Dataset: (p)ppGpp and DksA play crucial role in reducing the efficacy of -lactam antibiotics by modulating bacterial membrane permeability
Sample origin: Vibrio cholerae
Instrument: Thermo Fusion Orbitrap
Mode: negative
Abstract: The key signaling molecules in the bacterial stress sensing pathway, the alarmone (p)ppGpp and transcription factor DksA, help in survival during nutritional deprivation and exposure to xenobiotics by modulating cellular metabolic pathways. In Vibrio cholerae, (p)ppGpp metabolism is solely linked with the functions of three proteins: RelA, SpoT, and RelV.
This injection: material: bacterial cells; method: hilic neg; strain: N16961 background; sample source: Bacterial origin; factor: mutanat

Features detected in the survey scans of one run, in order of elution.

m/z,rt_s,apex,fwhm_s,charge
127.001,985,3.7e4,95,-
135.031,985,5.8e3,88,-
492.856,985,5.3e3,155,-
116.972,986,4.7e4,9,-
98.967,986,4.6e4,12,-
410.910,986,5.3e3,97,-
115.040,988,3.9e4,14,1
98.025,988,3.6e4,34,-
296.919,992,5.0e3,97,-
87.020,993,6.4e3,42,-
510.934,993,5.0e3,141,-
532.842,993,5.0e3,58,-
141.092,993,4.8e3,111,-
116.972,995,4.5e4,11,-
330.880,995,5.1e3,109,-
450.896,995,4.8e3,19,-
116.035,997,1.6e4,685,-
176.981,997,5.8e3,160,-
120.928,997,5.0e3,60,-
129.056,999,4.3e4,28,-
115.040,999,4.1e4,16,1
98.025,999,3.6e4,39,-
474.222,999,4.8e3,9,-
131.071,1001,1.4e4,687,-
378.865,1001,5.5e3,207,-
387.276,1001,5.3e3,288,-
116.972,1002,4.8e4,7,-
143.071,1002,4.0e4,39,-
192.959,1004,1.5e4,415,-
218.006,1004,9.3e3,456,-
648.791,1006,5.1e3,57,-
134.944,1009,4.2e4,7,-
130.087,1011,2.0e4,145,-
240.798,1011,5.2e3,37,-
590.814,1011,5.1e3,14,-
622.750,1013,5.3e3,60,-
83.025,1016,2.9e4,34,-
530.850,1016,5.0e3,53,-
171.066,1018,7.8e3,48,-
108.020,1018,5.7e3,99,-
115.040,1020,3.9e4,16,-
242.914,1020,5.7e3,55,-
111.045,1020,5.2e3,100,-
201.026,1022,4.6e4,366,-
167.071,1023,4.8e3,138,-
127.001,1025,3.6e4,14,-
388.913,1025,6.7e3,364,-
127.040,1025,6.1e3,293,-
221.150,1029,5.9e3,41,-
322.744,1029,5.8e3,88,-
486.890,1029,5.5e3,44,-
129.056,1031,4.1e4,42,-
662.767,1031,6.3e3,178,-
420.721,1031,4.9e3,104,-
176.936,1034,5.7e3,192,-
150.948,1036,5.4e3,217,-
202.026,1039,7.1e3,169,-
72.009,1039,5.6e3,60,-
127.001,1041,3.3e4,14,-
136.991,1041,7.2e3,226,-
110.899,1043,4.0e4,139,-
330.898,1043,6.1e3,97,-
98.967,1045,4.9e4,14,-
135.031,1045,5.6e3,33,-
143.071,1046,4.1e4,26,-
352.919,1046,5.0e3,62,-
199.098,1048,5.5e3,53,-
336.888,1048,5.3e3,113,-
324.982,1050,5.6e3,69,-
114.056,1050,4.9e3,139,-
223.020,1050,4.9e3,49,-
85.004,1052,8.9e3,109,-
96.960,1052,4.8e3,187,-
115.040,1055,4.2e4,51,-
664.765,1055,5.2e3,94,-
99.020,1055,4.8e3,60,-
83.025,1057,2.9e4,58,-
127.001,1059,3.3e4,21,-
183.103,1059,6.1e3,107,-
468.924,1059,5.6e3,56,-
94.030,1061,6.2e3,169,-
157.087,1062,3.8e4,100,-
220.147,1064,2.7e4,162,-
91.003,1064,1.1e4,274,-
152.046,1069,5.1e3,14,-
143.071,1071,3.6e4,12,-
328.901,1073,1.1e4,217,-
135.031,1073,5.1e3,19,-
132.030,1073,4.7e3,113,-
194.956,1075,5.8e3,94,-
156.067,1075,5.2e3,26,-
506.889,1076,6.9e3,125,-
127.001,1078,3.3e4,17,-
98.967,1080,4.7e4,38,-
143.071,1083,3.5e4,16,1
134.047,1083,3.3e4,99,-
113.061,1083,5.6e3,146,-
269.212,1085,2.6e4,740,-
135.031,1085,6.1e3,26,-
158.090,1085,5.5e3,283,-
